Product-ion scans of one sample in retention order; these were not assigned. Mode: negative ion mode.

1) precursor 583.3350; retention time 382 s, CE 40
(61.9872 999) (281.2482 37) (303.1143 36)

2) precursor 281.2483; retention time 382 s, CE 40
(51.9606 22) (92.9268 135) (125.0588 22) (213.1256 56) (281.2484 999)

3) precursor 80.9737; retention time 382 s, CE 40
(80.9157 999) (80.9379 8)

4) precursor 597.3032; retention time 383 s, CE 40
(78.9580 381) (96.9684 105) (152.9949 516) (223.0009 35) (241.0118 277) (281.2483 587) (281.3191 32) (282.2516 108) (315.0508 96) (597.3037 999)

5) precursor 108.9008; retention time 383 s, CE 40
(93.8514 330) (108.9004 999)

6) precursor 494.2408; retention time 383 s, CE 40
(78.9579 868) (140.0110 372) (152.9945 137) (164.8347 143) (196.0374 432) (239.2377 333) (303.0521 159) (303.1401 133) (436.2819 999) (437.2823 136)

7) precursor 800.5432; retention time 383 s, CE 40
(78.9574 116) (168.0438 47) (253.2170 654) (254.2238 60) (279.2328 999) (280.2350 155) (281.2459 65) (332.7584 46) (740.5216 653) (741.5215 230)

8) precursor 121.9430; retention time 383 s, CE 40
(61.9872 999) (121.9426 61)

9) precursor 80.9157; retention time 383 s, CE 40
(80.9157 999) (80.9380 5)

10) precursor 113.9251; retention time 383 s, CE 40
(97.9303 101) (99.9247 999) (113.9252 324)

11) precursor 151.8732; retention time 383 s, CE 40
(78.9172 27) (92.9267 208) (94.9240 489) (118.8992 130) (120.8964 50) (151.8733 999)

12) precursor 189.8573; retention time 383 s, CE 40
(61.9873 193) (143.8642 999) (145.8624 161) (161.8747 129) (189.8573 125)

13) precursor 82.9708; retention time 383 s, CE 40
(50.4189 839) (51.3966 931) (57.7009 807) (57.7830 792) (62.7117 999) (67.0503 933) (68.1533 799) (69.3386 815) (69.6372 822) (80.0809 898)

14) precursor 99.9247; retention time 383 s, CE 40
(83.9301 11) (99.9247 999)

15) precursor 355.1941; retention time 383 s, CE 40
(74.0237 56) (79.9563 33) (116.0341 22) (198.9642 14) (199.0064 331) (200.0119 56) (213.0229 13) (275.2383 39) (297.2423 15) (355.1945 999)

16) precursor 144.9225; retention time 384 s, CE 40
(61.9872 999) (115.9194 35)

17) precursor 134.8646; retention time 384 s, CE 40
(99.9247 999)

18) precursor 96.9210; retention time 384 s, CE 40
(50.7452 85) (78.9579 423) (96.9213 999)

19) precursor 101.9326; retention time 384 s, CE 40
(100.9244 307) (101.9341 999)

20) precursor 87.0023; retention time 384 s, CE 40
(71.0127 17) (87.0023 999)

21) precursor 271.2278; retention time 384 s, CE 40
(94.9240 24) (223.2064 33) (225.2218 548) (226.2252 79) (271.2277 999)

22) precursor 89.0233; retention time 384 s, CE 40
(56.4070 15) (71.0129 26) (87.0084 28) (89.0233 999)

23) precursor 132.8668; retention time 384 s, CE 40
(97.9299 35) (99.9246 430) (100.9327 164) (115.9195 999) (116.9198 146) (132.8668 354)

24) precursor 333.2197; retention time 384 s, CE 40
(61.9872 153) (68.9309 58) (132.0316 56) (251.2367 258) (297.2427 999) (298.2450 160) (303.1172 194)

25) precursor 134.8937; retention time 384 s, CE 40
(99.9247 40) (134.8937 999)

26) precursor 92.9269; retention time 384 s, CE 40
(80.0770 13) (92.9269 999)

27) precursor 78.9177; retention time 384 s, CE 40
(78.9178 999) (78.9394 10) (78.9580 5)

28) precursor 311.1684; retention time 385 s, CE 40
(61.9871 26) (92.9273 42) (94.9245 19) (119.9456 31) (121.9433 20) (183.0114 407) (184.0179 74) (197.0293 15) (217.0930 21) (311.1689 999)

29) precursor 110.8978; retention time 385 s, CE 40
(68.9948 592) (110.8980 999)

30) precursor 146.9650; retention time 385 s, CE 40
(61.9872 999)

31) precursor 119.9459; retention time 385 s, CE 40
(61.9872 999)

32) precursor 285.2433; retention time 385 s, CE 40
(92.9269 150) (94.9238 126) (152.8821 26) (237.2237 27) (239.2374 529) (240.2414 85) (285.2432 999)

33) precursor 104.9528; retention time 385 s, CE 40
(68.7959 887) (88.8779 999)

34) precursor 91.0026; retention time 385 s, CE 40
(60.0230 999) (60.9226 892)

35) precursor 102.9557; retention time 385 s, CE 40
(52.6615 999) (61.9871 936)

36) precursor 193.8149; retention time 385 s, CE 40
(158.8458 95) (160.8414 999) (193.8152 43)

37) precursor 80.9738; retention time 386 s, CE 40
(80.9157 999)

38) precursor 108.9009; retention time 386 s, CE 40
(88.6087 402) (108.9004 999)

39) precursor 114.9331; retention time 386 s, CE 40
(99.9247 999) (100.9249 59) (114.9329 55)

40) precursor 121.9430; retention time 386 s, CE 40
(61.9872 999) (63.9912 39) (121.9428 46)

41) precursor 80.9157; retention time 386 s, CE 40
(80.9158 999) (80.9380 6)

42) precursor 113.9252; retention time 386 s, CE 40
(97.9303 98) (99.9247 999) (113.9251 315)

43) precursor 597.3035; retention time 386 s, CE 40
(78.9578 477) (94.9234 96) (96.9685 88) (152.9947 615) (241.0119 282) (281.2485 605) (282.2538 73) (283.2610 101) (303.1191 107) (597.3040 999)

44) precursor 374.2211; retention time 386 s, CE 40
(80.1471 353) (184.6192 273) (213.3149 814) (303.0406 442) (303.1129 999)

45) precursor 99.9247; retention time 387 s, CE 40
(83.9299 9) (99.9247 999)

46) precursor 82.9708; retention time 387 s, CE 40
(50.5837 795) (51.0052 837) (52.3769 873) (61.3787 876) (61.7496 857) (61.7671 999) (61.8694 882) (74.4402 886) (78.0782 984) (78.2690 887)

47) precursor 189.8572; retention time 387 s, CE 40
(61.9873 212) (143.8643 999) (144.8658 35) (145.8620 121) (161.8743 111) (189.8580 128)

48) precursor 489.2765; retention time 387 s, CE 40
(267.0771 54) (268.0836 35) (283.1100 999) (284.1128 119) (489.2758 64)

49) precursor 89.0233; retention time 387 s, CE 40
(71.0125 29) (72.0765 14) (87.0078 16) (89.0233 999)

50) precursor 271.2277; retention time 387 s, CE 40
(92.9268 79) (94.9240 183) (96.9207 37) (152.8823 38) (154.8796 23) (223.2065 40) (225.2221 557) (226.2245 67) (271.2278 999)

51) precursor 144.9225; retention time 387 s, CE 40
(61.9872 999)

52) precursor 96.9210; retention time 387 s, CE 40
(52.9002 65) (78.9576 309) (96.9210 999)

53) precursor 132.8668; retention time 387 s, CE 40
(99.9246 364) (100.9326 186) (115.9196 999) (116.9197 151) (132.8667 288)

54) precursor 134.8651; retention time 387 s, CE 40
(99.9247 999)

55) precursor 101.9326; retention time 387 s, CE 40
(57.8992 44) (101.9338 999)

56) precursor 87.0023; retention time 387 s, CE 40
(63.3827 16) (71.0125 23) (87.0022 999)

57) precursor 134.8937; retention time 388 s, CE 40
(99.9246 42) (134.8936 999)

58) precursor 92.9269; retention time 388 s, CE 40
(92.9269 999)

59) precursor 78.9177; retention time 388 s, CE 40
(78.8962 5) (78.9177 999) (78.9581 7)

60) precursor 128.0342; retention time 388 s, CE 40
(61.9874 999) (85.0288 105) (128.0341 878)

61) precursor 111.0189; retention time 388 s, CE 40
(67.9223 239) (68.9945 779) (111.0187 999)

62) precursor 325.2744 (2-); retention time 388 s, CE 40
(59.0126 138) (92.9268 159) (94.9239 33) (119.9462 50) (183.0113 999) (184.0185 188) (197.0288 36) (303.1180 38) (327.1779 144)

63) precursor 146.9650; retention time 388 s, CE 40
(61.9872 999)

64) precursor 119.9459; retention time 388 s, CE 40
(61.9872 999) (119.9463 31)

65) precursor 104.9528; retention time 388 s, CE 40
(98.7731 999)

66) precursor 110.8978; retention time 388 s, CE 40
(51.0727 285) (68.9945 999) (105.8913 299) (110.8986 806)

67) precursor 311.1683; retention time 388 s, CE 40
(61.9872 68) (92.9269 69) (94.9240 44) (119.9456 148) (121.9429 35) (179.9031 26) (183.0116 364) (184.0181 84) (197.0287 21) (311.1688 999)

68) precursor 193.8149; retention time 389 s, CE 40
(158.8458 96) (160.8413 999) (193.8151 43)

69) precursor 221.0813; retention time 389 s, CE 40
(71.0493 60) (94.9242 74) (121.0294 41) (141.8678 60) (160.8420 53) (162.8382 999) (176.8361 118) (221.0833 50)

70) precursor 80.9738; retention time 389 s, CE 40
(80.9157 999) (80.9388 8)

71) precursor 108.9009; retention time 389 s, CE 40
(50.4069 298) (53.5232 292) (103.3392 279) (108.9013 999)

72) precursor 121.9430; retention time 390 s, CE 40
(61.9872 999) (121.9426 40)

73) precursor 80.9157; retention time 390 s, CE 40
(80.9157 999)

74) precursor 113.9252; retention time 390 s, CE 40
(97.9301 115) (99.9247 999) (113.9251 337)

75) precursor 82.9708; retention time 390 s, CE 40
(53.0095 877) (55.0402 999) (63.9160 823) (73.1019 972)

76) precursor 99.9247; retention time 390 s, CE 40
(83.9296 8) (99.9247 999)

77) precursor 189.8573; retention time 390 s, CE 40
(61.9872 224) (143.8645 999) (145.8616 146) (161.8752 119) (189.8582 122)

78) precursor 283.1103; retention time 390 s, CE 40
(92.9270 490) (94.9240 139) (150.8858 61) (152.8822 28) (208.8443 25) (210.8395 34) (239.2394 34) (267.0792 144) (268.0835 67) (283.1101 999)

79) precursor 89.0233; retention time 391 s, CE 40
(71.0125 29) (80.0766 15) (87.0072 33) (89.0233 999)

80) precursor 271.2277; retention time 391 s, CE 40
(92.9269 124) (94.9239 292) (96.9212 68) (152.8830 61) (154.8798 31) (212.8405 30) (223.2071 41) (225.2220 540) (226.2250 81) (271.2277 999)

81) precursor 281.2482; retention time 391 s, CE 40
(61.9871 17) (92.9269 149) (94.9235 20) (150.8858 28) (208.8437 18) (267.0793 51) (268.0867 28) (281.2482 999)

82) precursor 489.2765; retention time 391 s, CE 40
(267.0777 45) (268.0818 35) (283.1101 999) (284.1137 124) (489.2755 69)

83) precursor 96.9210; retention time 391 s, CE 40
(78.9580 276) (96.9211 999)

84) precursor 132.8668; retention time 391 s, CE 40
(97.9300 30) (99.9245 350) (100.9326 174) (115.9196 999) (116.9198 132) (132.8669 300)

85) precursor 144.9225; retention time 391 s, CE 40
(61.9872 999)

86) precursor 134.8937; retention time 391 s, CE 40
(99.9247 44) (134.8937 999)

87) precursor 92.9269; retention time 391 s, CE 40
(92.9269 999)

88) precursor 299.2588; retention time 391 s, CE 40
(59.0127 19) (92.9266 91) (94.9237 36) (121.9428 15) (251.2389 22) (253.1930 17) (253.2533 477) (254.2553 73) (281.2486 19) (299.2589 999)

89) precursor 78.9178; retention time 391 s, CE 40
(78.9178 999) (78.9396 5)

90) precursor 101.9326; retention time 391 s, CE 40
(66.1902 43) (69.7392 51) (99.9249 51) (101.9342 999)

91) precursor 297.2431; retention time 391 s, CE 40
(59.0128 61) (61.9875 94) (92.9266 234) (94.9238 171) (119.9459 160) (121.9431 140) (183.0119 84) (251.2385 327) (253.2537 858) (297.2437 999)

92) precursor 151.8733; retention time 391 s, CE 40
(92.9267 295) (94.9241 657) (101.8757 28) (116.9033 34) (118.8995 112) (120.8953 49) (151.8732 999)

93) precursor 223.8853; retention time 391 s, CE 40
(92.9268 180) (99.9247 52) (143.8639 44) (162.8369 36) (164.8354 999) (164.8647 31) (166.8334 56) (178.8345 159) (223.8841 154)

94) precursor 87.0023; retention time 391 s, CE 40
(70.3521 14) (71.0126 15) (87.0023 999)

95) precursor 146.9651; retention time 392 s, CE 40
(61.9873 999)

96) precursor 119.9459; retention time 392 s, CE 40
(61.9872 999)

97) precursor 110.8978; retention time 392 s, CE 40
(68.9940 509) (110.8977 999)

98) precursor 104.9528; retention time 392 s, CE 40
(51.0112 859) (53.0037 785) (60.0726 923) (69.0418 775) (73.8901 754) (76.9585 877) (77.0742 999) (79.1010 812)

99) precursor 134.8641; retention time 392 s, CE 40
(99.9247 999) (134.8672 834)

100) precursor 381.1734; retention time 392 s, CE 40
(61.9874 183) (84.9375 84) (99.9246 556) (100.9326 171) (115.9202 172) (116.9273 999) (146.9652 82) (253.0874 78) (303.0878 133) (325.1827 104)

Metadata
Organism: Homo sapiens
MS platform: Thermo Q Exactive HF-X Orbitrap
Study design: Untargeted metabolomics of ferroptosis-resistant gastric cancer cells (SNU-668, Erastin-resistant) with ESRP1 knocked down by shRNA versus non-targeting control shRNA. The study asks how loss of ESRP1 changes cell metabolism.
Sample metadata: method: negative ion mode; strain: SNU-668 Erastin-resistant; material: gastric cancer cells; genotype: non-targeting control shRNA; treatment: Control
Title: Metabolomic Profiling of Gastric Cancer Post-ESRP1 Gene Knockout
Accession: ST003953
